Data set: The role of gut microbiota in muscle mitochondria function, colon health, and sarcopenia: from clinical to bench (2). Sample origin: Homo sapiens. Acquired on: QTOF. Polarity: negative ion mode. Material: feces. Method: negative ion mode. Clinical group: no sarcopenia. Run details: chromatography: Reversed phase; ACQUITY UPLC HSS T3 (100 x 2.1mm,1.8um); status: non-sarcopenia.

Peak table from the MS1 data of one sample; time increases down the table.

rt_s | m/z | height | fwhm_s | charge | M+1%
214 | 285.929 | 9.5e2 | 14 | - | -
214 | 224.827 | 5.7e2 | 32 | - | -
214 | 225.113 | 4.5e2 | 3 | - | -
214 | 513.068 | 3.9e2 | 2 | - | -
214 | 321.144 | 3.8e2 | 2 | - | -
214 | 323.902 | 3.6e2 | 13 | - | -
215 | 115.077 | 1.2e3 | 3 | - | -
215 | 287.925 | 6.1e2 | 13 | - | -
215 | 505.134 | 5.4e2 | 3 | - | -
215 | 321.905 | 5.0e2 | 10 | - | -
215 | 319.908 | 3.3e2 | 2 | - | -
215 | 258.819 | 2.9e2 | 9 | - | -
216 | 256.822 | 3.7e2 | 8 | - | -
217 | 514.893 | 2.9e2 | 5 | - | -
217 | 203.129 | 7.4e2 | 3 | - | -
217 | 271.948 | 3.8e2 | 12 | - | -
218 | 89.007 | 3.5e2 | 12 | - | -
219 | 243.043 | 6.4e2 | 2 | - | -
219 | 205.050 | 1.2e3 | 3 | - | -
219 | 217.107 | 5.3e2 | 3 | - | -
219 | 371.901 | 5.0e2 | 2 | - | -
219 | 122.037 | 4.9e2 | 2 | - | -
219 | 161.062 | 4.7e2 | 6 | - | -
219 | 335.925 | 4.3e2 | 2 | - | -
220 | 325.897 | 1.0e3 | 4 | - | -
220 | 497.970 | 5.1e2 | 2 | - | -
220 | 301.107 | 4.5e2 | 4 | - | -
220 | 983.988 | 3.2e2 | 4 | - | -
220 | 327.893 | 1.1e3 | 3 | - | -
220 | 447.126 | 9.3e2 | 3 | - | -
220 | 455.983 | 7.6e2 | 4 | - | -
220 | 259.145 | 6.2e2 | 2 | - | -
220 | 357.121 | 5.8e2 | 3 | - | -
220 | 109.030 | 5.8e2 | 5 | - | -
220 | 429.085 | 5.6e2 | 3 | - | -
220 | 384.141 | 4.8e2 | 2 | - | -
220 | 299.091 | 4.4e2 | 2 | - | -
220 | 355.115 | 4.3e2 | 3 | - | -
220 | 365.079 | 4.0e2 | 2 | - | -
220 | 171.066 | 2.7e2 | 4 | - | -
221 | 491.959 | 8.7e2 | 4 | - | -
221 | 329.102 | 7.5e2 | 5 | - | -
221 | 501.139 | 3.0e2 | 2 | - | -
222 | 189.858 | 3.5e2 | 10 | - | -
222 | 471.128 | 3.9e2 | 3 | - | -
223 | 375.108 | 5.3e2 | 7 | - | -
223 | 526.229 | 4.4e2 | 3 | - | -
223 | 159.066 | 1.2e3 | 4 | - | -
223 | 256.822 | 2.7e2 | 6 | - | -
224 | 99.082 | 6.0e2 | 28 | - | -
224 | 194.956 | 3.1e2 | 3 | - | -
224 | 198.907 | 4.3e2 | 32 | - | -
224 | 201.025 | 2.7e2 | 3 | - | -
225 | 468.245 | 8.5e2 | 2 | - | -
225 | 383.044 | 6.5e2 | 3 | - | -
225 | 222.831 | 5.1e2 | 8 | - | -
226 | 224.826 | 5.2e2 | 153 | - | -
226 | 187.861 | 5.0e2 | 23 | - | -
226 | 271.948 | 4.0e2 | 8 | - | -
226 | 327.086 | 4.0e2 | 3 | - | -
226 | 239.996 | 3.3e2 | 3 | - | -
226 | 232.975 | 2.9e2 | 6 | - | -
226 | 261.134 | 4.0e2 | 6 | - | -
226 | 373.092 | 3.8e2 | 5 | - | -
226 | 471.095 | 3.8e2 | 3 | - | -
227 | 177.845 | 6.4e2 | 15 | - | -
227 | 378.082 | 6.1e2 | 3 | - | -
228 | 269.082 | 1.1e3 | 5 | - | -
228 | 313.071 | 8.5e2 | 5 | - | -
228 | 137.025 | 6.7e2 | 4 | - | -
228 | 166.866 | 4.6e2 | 11 | - | -
228 | 376.066 | 3.9e2 | 3 | - | -
228 | 351.063 | 3.8e2 | 3 | - | -
228 | 219.124 | 3.2e2 | 10 | - | -
228 | 267.066 | 7.7e2 | 5 | - | -
228 | 119.947 | 3.9e2 | 38 | - | -
228 | 165.913 | 3.1e2 | 9 | - | -
228 | 983.989 | 3.1e2 | 11 | - | -
229 | 413.054 | 3.1e2 | 2 | - | -
229 | 184.880 | 2.4e2 | 3 | - | -
229 | 243.899 | 4.8e2 | 6 | - | -
229 | 201.889 | 4.4e2 | 10 | - | -
229 | 256.822 | 3.2e2 | 5 | - | -
229 | 245.895 | 3.2e2 | 3 | - | -
230 | 195.933 | 6.8e2 | 26 | - | -
230 | 217.851 | 4.2e2 | 8 | - | -
230 | 258.819 | 3.8e2 | 4 | - | -
230 | 268.953 | 2.3e2 | 5 | - | -
231 | 581.164 | 4.0e2 | 3 | - | -
231 | 203.886 | 3.4e2 | 11 | - | -
231 | 1036.991 | 3.3e2 | 4 | - | -
231 | 361.223 | 4.3e2 | 6 | - | -
231 | 514.892 | 3.1e2 | 8 | - | -
232 | 254.949 | 4.3e2 | 10 | - | -
232 | 189.859 | 2.6e2 | 3 | - | -
232 | 157.087 | 9.2e2 | 27 | - | -
232 | 471.976 | 5.8e2 | 3 | - | -
232 | 195.066 | 5.1e2 | 2 | - | -
232 | 125.097 | 4.8e2 | 2 | - | -
232 | 231.123 | 4.1e2 | 5 | - | -
232 | 363.943 | 3.1e2 | 7 | - | -
233 | 383.089 | 9.1e2 | 3 | - | -
233 | 345.097 | 8.0e2 | 4 | - | -
233 | 507.948 | 5.8e2 | 2 | - | -
233 | 509.949 | 5.8e2 | 3 | - | -
233 | 505.939 | 5.5e2 | 2 | - | -
233 | 197.903 | 4.8e2 | 48 | - | -
233 | 381.074 | 4.7e2 | 3 | - | -
233 | 195.771 | 4.2e2 | 4 | - | -
233 | 436.000 | 3.9e2 | 2 | - | -
233 | 445.081 | 3.2e2 | 2 | - | -
233 | 389.124 | 7.4e2 | 3 | - | -
233 | 222.830 | 5.3e2 | 7 | - | -
233 | 239.092 | 4.1e2 | 6 | - | -
233 | 255.232 | 2.3e2 | 3 | - | -
234 | 209.949 | 1.0e3 | 40 | - | -
234 | 198.907 | 4.5e2 | 14 | - | -
234 | 248.092 | 4.3e2 | 2 | - | -
234 | 341.066 | 5.4e2 | 4 | - | -
234 | 376.067 | 3.8e2 | 4 | - | -
235 | 311.056 | 4.1e2 | 9 | - | -
235 | 394.113 | 3.0e2 | 3 | - | -
235 | 385.908 | 6.6e2 | 4 | - | -
235 | 333.098 | 5.1e2 | 4 | - | -
235 | 406.077 | 5.0e2 | 4 | - | -
235 | 307.931 | 2.8e2 | 3 | - | -
236 | 343.082 | 1.1e3 | 4 | - | -
236 | 402.155 | 5.2e2 | 4 | - | -
236 | 167.035 | 3.2e2 | 2 | - | -
236 | 499.210 | 9.2e2 | 2 | - | -
236 | 328.993 | 8.6e2 | 3 | - | -
236 | 277.123 | 7.6e2 | 2 | - | -
236 | 290.928 | 6.1e2 | 3 | - | -
236 | 432.061 | 6.0e2 | 2 | - | -
236 | 474.024 | 4.5e2 | 2 | - | -
236 | 323.902 | 4.5e2 | 4 | - | -
236 | 431.113 | 4.0e2 | 2 | - | -
236 | 225.012 | 4.0e2 | 3 | - | -
236 | 429.086 | 3.9e2 | 2 | - | -
236 | 187.098 | 3.7e2 | 18 | - | -
237 | 223.014 | 1.2e3 | 4 | - | -
237 | 285.005 | 1.1e3 | 3 | - | -
237 | 329.102 | 9.8e2 | 3 | - | -
237 | 187.038 | 9.8e2 | 4 | - | -
237 | 135.046 | 8.5e2 | 4 | - | -
237 | 265.998 | 7.7e2 | 4 | - | -
237 | 369.067 | 5.3e2 | 2 | - | -
237 | 92.027 | 5.3e2 | 2 | - | -
237 | 352.916 | 5.1e2 | 4 | - | -
237 | 467.033 | 4.0e2 | 2 | - | -
237 | 373.092 | 3.8e2 | 3 | - | -
237 | 437.101 | 3.3e2 | 2 | - | -
237 | 300.972 | 3.2e2 | 2 | - | -
237 | 385.090 | 2.9e2 | 5 | - | -
237 | 247.058 | 9.9e2 | 4 | - | -
237 | 263.024 | 5.6e2 | 3 | - | -
237 | 125.097 | 5.1e2 | 3 | - | -
237 | 387.905 | 4.2e2 | 3 | - | -
237 | 323.044 | 3.9e2 | 2 | - | -
238 | 351.938 | 3.9e2 | 3 | - | -
238 | 215.129 | 5.5e2 | 43 | - | -
239 | 317.113 | 4.2e2 | 2 | - | -
239 | 82.071 | 2.8e2 | 2 | - | -
240 | 323.161 | 8.6e2 | 5 | - | -
240 | 214.030 | 6.3e2 | 3 | - | -
240 | 298.946 | 5.0e2 | 2 | - | -
240 | 376.923 | 3.6e2 | 2 | - | -
240 | 203.129 | 1.2e3 | 3 | - | -
240 | 241.048 | 7.9e2 | 4 | - | -
240 | 238.073 | 7.7e2 | 3 | - | -
240 | 320.906 | 5.6e2 | 3 | - | -
240 | 314.060 | 5.1e2 | 4 | - | -
240 | 111.075 | 4.7e2 | 3 | - | -
240 | 276.021 | 4.5e2 | 3 | - | -
240 | 217.851 | 3.6e2 | 4 | - | -
240 | 300.944 | 3.4e2 | 2 | - | -
240 | 305.150 | 3.0e2 | 2 | - | -
241 | 243.897 | 4.7e2 | 5 | - | -
241 | 220.846 | 4.3e2 | 21 | - | -
241 | 347.149 | 3.5e2 | 2 | - | -
241 | 363.118 | 3.1e2 | 2 | - | -
241 | 300.123 | 5.6e2 | 3 | - | -
241 | 392.098 | 4.2e2 | 3 | - | -
241 | 168.888 | 4.0e2 | 5 | - | -
242 | 193.050 | 6.6e2 | 3 | - | -
242 | 361.128 | 4.5e2 | 2 | - | -
242 | 166.866 | 4.0e2 | 4 | - | -
242 | 435.127 | 3.8e2 | 2 | - | -
242 | 99.926 | 3.2e2 | 12 | - | -
242 | 93.035 | 4.9e2 | 8 | - | -
242 | 341.066 | 4.7e2 | 2 | - | -
243 | 137.024 | 6.8e2 | 8 | - | -
243 | 193.815 | 5.5e2 | 61 | - | -
243 | 359.112 | 4.8e2 | 2 | - | -
244 | 267.065 | 5.7e2 | 3 | - | -
244 | 125.097 | 4.4e2 | 3 | - | -
244 | 234.041 | 4.4e2 | 3 | - | -
244 | 382.900 | 4.2e2 | 2 | - | -
244 | 357.098 | 3.8e2 | 4 | - | -
244 | 375.100 | 3.4e2 | 3 | - | -
244 | 421.103 | 1.1e3 | 3 | - | -
244 | 265.046 | 8.4e2 | 4 | - | -
244 | 132.046 | 8.0e2 | 4 | - | -
244 | 437.097 | 6.9e2 | 3 | - | -
244 | 405.108 | 6.6e2 | 2 | - | -
244 | 363.098 | 6.3e2 | 3 | - | -
244 | 218.045 | 6.2e2 | 4 | - | -
244 | 422.106 | 6.0e2 | 3 | - | -
244 | 439.112 | 5.4e2 | 4 | - | -
244 | 172.040 | 5.0e2 | 4 | - | -
244 | 328.042 | 4.9e2 | 3 | - | -
244 | 362.054 | 4.4e2 | 4 | - | -
244 | 232.060 | 4.3e2 | 8 | - | -
244 | 160.040 | 3.8e2 | 2 | - | -
244 | 366.904 | 3.8e2 | 2 | - | -
244 | 256.038 | 3.6e2 | 2 | - | -
244 | 131.038 | 3.5e2 | 2 | - | -
245 | 186.056 | 1.3e3 | 4 | - | -
245 | 127.870 | 1.2e3 | 5 | - | -
245 | 407.124 | 1.1e3 | 3 | 1 | 29
245 | 142.066 | 1.1e3 | 3 | - | -
245 | 236.056 | 1.1e3 | 4 | - | -
245 | 289.044 | 1.0e3 | 4 | - | -
245 | 262.025 | 7.7e2 | 4 | - | -
245 | 191.046 | 7.0e2 | 3 | - | -
245 | 324.015 | 6.6e2 | 4 | - | -
245 | 286.070 | 5.0e2 | 4 | - | -
245 | 347.103 | 4.3e2 | 2 | - | -
245 | 346.973 | 4.2e2 | 3 | - | -
245 | 145.087 | 4.1e2 | 8 | - | -
245 | 425.132 | 3.1e2 | 2 | - | -
245 | 190.051 | 8.8e2 | 3 | - | -
245 | 364.908 | 4.2e2 | 2 | - | -
246 | 269.081 | 9.3e2 | 4 | - | -
246 | 571.301 | 6.4e2 | 2 | - | -
246 | 420.158 | 4.2e2 | 5 | - | -
247 | 245.139 | 9.5e2 | 3 | - | -
247 | 237.113 | 4.5e2 | 2 | - | -
247 | 400.139 | 3.7e2 | 3 | - | -
248 | 335.160 | 5.9e2 | 5 | - | -
248 | 259.145 | 4.2e2 | 4 | - | -
249 | 187.861 | 4.6e2 | 20 | - | -
249 | 387.107 | 3.9e2 | 2 | - | -
249 | 303.134 | 3.7e2 | 4 | - | -
249 | 363.942 | 2.8e2 | 3 | - | -
249 | 609.180 | 9.9e2 | 3 | 1 | 34
249 | 645.157 | 6.6e2 | 2 | - | -
249 | 672.175 | 6.0e2 | 2 | - | -
250 | 168.887 | 4.2e2 | 10 | - | -
250 | 402.154 | 2.8e2 | 2 | - | -
250 | 291.127 | 6.5e2 | 3 | - | -
251 | 271.155 | 3.2e2 | 5 | - | -
251 | 253.827 | 2.9e2 | 4 | - | -
251 | 485.108 | 4.2e2 | 9 | - | -
251 | 201.889 | 3.8e2 | 15 | - | -
251 | 184.883 | 2.8e2 | 6 | - | -
251 | 180.831 | 2.6e2 | 4 | - | -
252 | 347.113 | 9.8e2 | 4 | - | -
252 | 217.851 | 4.0e2 | 10 | - | -
252 | 287.150 | 5.3e2 | 3 | - | -
252 | 267.065 | 4.1e2 | 5 | - | -
252 | 514.891 | 3.4e2 | 3 | - | -
252 | 410.108 | 3.1e2 | 2 | - | -
252 | 119.052 | 2.9e2 | 3 | - | -
252 | 135.046 | 2.6e2 | 3 | - | -
253 | 315.087 | 1.1e3 | 5 | - | -
253 | 231.123 | 6.4e2 | 3 | - | -
253 | 313.072 | 4.4e2 | 7 | - | -
253 | 268.953 | 2.5e2 | 5 | - | -
253 | 165.912 | 3.5e2 | 10 | - | -
254 | 505.206 | 1.1e3 | 3 | - | -
254 | 269.140 | 6.0e2 | 3 | - | -
254 | 177.845 | 5.8e2 | 38 | - | -
254 | 571.303 | 4.8e2 | 3 | - | -
254 | 392.098 | 4.6e2 | 2 | - | -
254 | 241.108 | 3.8e2 | 3 | - | -
254 | 598.320 | 3.5e2 | 2 | - | -
255 | 535.326 | 1.3e3 | 3 | 1 | 29
255 | 981.016 | 4.5e2 | 113 | - | -
255 | 329.102 | 4.3e2 | 4 | - | -
255 | 243.124 | 3.4e2 | 2 | - | -
255 | 173.118 | 3.4e2 | 6 | - | -
255 | 122.894 | 5.5e2 | 24 | - | -
256 | 447.204 | 4.4e2 | 8 | - | -
256 | 229.144 | 3.8e2 | 7 | - | -
256 | 259.050 | 9.3e2 | 3 | - | -
256 | 222.831 | 5.6e2 | 31 | - | -
256 | 262.025 | 5.5e2 | 2 | - | -
257 | 183.064 | 7.0e2 | 3 | - | -
257 | 291.902 | 6.8e2 | 2 | - | -
257 | 378.119 | 9.4e2 | 4 | - | -
257 | 289.905 | 8.6e2 | 3 | - | -
257 | 310.129 | 4.5e2 | 2 | - | -
258 | 353.115 | 8.6e2 | 3 | - | -
258 | 479.977 | 6.4e2 | 2 | - | -
258 | 477.978 | 5.8e2 | 3 | - | -
258 | 442.002 | 4.9e2 | 2 | - | -
259 | 385.167 | 3.3e2 | 6 | - | -
259 | 194.956 | 2.8e2 | 6 | - | -
260 | 164.066 | 7.9e2 | 4 | - | -
260 | 158.847 | 4.4e2 | 33 | - | -
260 | 243.124 | 4.0e2 | 2 | - | -
260 | 363.941 | 3.1e2 | 11 | - | -
260 | 120.076 | 7.3e2 | 4 | - | -
260 | 293.102 | 4.4e2 | 2 | - | -
260 | 201.025 | 3.7e2 | 17 | - | -
260 | 159.069 | 3.2e2 | 10 | - | -
260 | 119.037 | 2.7e2 | 4 | - | -
261 | 355.907 | 7.3e2 | 3 | - | -
261 | 357.905 | 7.3e2 | 3 | - | -
261 | 213.113 | 4.6e2 | 77 | - | -
261 | 422.108 | 7.6e2 | 3 | - | -
261 | 170.884 | 4.6e2 | 19 | - | -
261 | 173.013 | 2.5e2 | 4 | - | -
262 | 359.113 | 8.2e2 | 3 | - | -
262 | 193.050 | 6.1e2 | 3 | - | -
262 | 357.098 | 4.7e2 | 3 | - | -
262 | 395.088 | 4.1e2 | 2 | - | -
262 | 233.139 | 3.9e2 | 13 | - | -
262 | 201.888 | 3.0e2 | 6 | - | -
262 | 265.075 | 5.2e2 | 3 | - | -
263 | 303.135 | 4.2e2 | 4 | - | -
263 | 125.061 | 1.3e3 | 3 | - | -
263 | 185.082 | 9.2e2 | 4 | - | -
263 | 335.160 | 6.8e2 | 2 | - | -
263 | 259.145 | 4.1e2 | 2 | - | -
263 | 256.822 | 4.1e2 | 34 | - | -
263 | 113.989 | 3.3e2 | 12 | - | -
264 | 450.016 | 4.9e2 | 3 | - | -
264 | 424.124 | 4.6e2 | 2 | - | -
264 | 163.040 | 4.1e2 | 2 | - | -
264 | 199.098 | 3.7e2 | 15 | - | -
264 | 375.145 | 9.3e2 | 3 | - | -
264 | 438.138 | 3.9e2 | 2 | - | -
265 | 441.828 | 1.1e3 | 3 | - | -
265 | 439.831 | 1.1e3 | 3 | - | -
265 | 232.984 | 8.4e2 | 3 | - | -
265 | 248.978 | 6.7e2 | 3 | - | -
265 | 323.974 | 6.0e2 | 4 | - | -
265 | 343.212 | 4.4e2 | 12 | - | -
265 | 341.985 | 4.3e2 | 2 | - | -
265 | 443.825 | 4.2e2 | 2 | - | -
265 | 125.097 | 7.8e2 | 3 | - | -
265 | 273.170 | 4.2e2 | 3 | - | -
266 | 232.059 | 3.9e2 | 4 | - | -
267 | 337.176 | 6.4e2 | 2 | - | -
267 | 261.160 | 4.8e2 | 2 | - | -
267 | 189.957 | 3.7e2 | 32 | - | -
268 | 495.258 | 1.3e3 | 3 | - | -
268 | 317.101 | 6.6e2 | 4 | - | -
268 | 268.953 | 3.1e2 | 8 | - | -
268 | 243.124 | 1.3e3 | 4 | - | -
268 | 315.086 | 6.5e2 | 3 | - | -
268 | 187.861 | 3.7e2 | 8 | - | -
268 | 312.145 | 3.4e2 | 4 | - | -
268 | 254.949 | 2.7e2 | 3 | - | -
269 | 405.118 | 4.9e2 | 3 | - | -
269 | 119.947 | 4.2e2 | 36 | - | -
269 | 381.192 | 3.5e2 | 2 | - | -
269 | 453.966 | 1.2e3 | 3 | - | -
269 | 443.095 | 1.2e3 | 3 | 1 | 25
269 | 220.115 | 9.7e2 | 3 | - | -
269 | 489.939 | 8.7e2 | 3 | - | -
269 | 447.204 | 7.4e2 | 3 | - | -
269 | 367.076 | 7.3e2 | 3 | - | -
269 | 203.034 | 6.6e2 | 3 | - | -
269 | 146.058 | 4.8e2 | 3 | - | -
269 | 203.129 | 4.1e2 | 2 | - | -
269 | 283.097 | 3.5e2 | 2 | - | -
269 | 245.895 | 3.5e2 | 8 | - | -
270 | 491.939 | 7.9e2 | 3 | - | -
270 | 262.070 | 7.0e2 | 7 | - | -
270 | 427.069 | 5.7e2 | 2 | - | -
270 | 455.964 | 5.4e2 | 3 | - | -
270 | 487.928 | 4.8e2 | 2 | - | -
270 | 451.953 | 2.7e2 | 3 | - | -
270 | 273.170 | 4.6e2 | 4 | - | -
270 | 388.068 | 4.2e2 | 2 | - | -
270 | 325.071 | 3.9e2 | 2 | - | -
270 | 144.045 | 6.3e2 | 3 | - | -
270 | 241.144 | 3.5e2 | 3 | - | -
271 | 201.889 | 3.6e2 | 15 | - | -
271 | 113.989 | 3.0e2 | 14 | - | -
272 | 194.956 | 3.3e2 | 6 | - | -
272 | 139.113 | 2.7e2 | 5 | - | -
272 | 387.108 | 1.0e3 | 3 | - | -
272 | 199.097 | 5.7e2 | 5 | - | -
273 | 183.103 | 5.5e2 | 3 | - | -
273 | 383.141 | 1.2e3 | 3 | - | -
273 | 347.163 | 8.3e2 | 3 | - | -
274 | 389.123 | 8.1e2 | 3 | - | -
274 | 198.907 | 7.1e2 | 10 | - | -
274 | 416.196 | 4.4e2 | 7 | - | -
274 | 99.082 | 2.9e2 | 4 | - | -
274 | 555.307 | 7.6e2 | 6 | - | -
274 | 285.964 | 4.7e2 | 12 | - | -
274 | 168.887 | 3.1e2 | 6 | - | -
275 | 255.114 | 6.1e2 | 7 | - | -
275 | 253.827 | 3.2e2 | 9 | - | -
276 | 514.891 | 3.8e2 | 29 | - | -
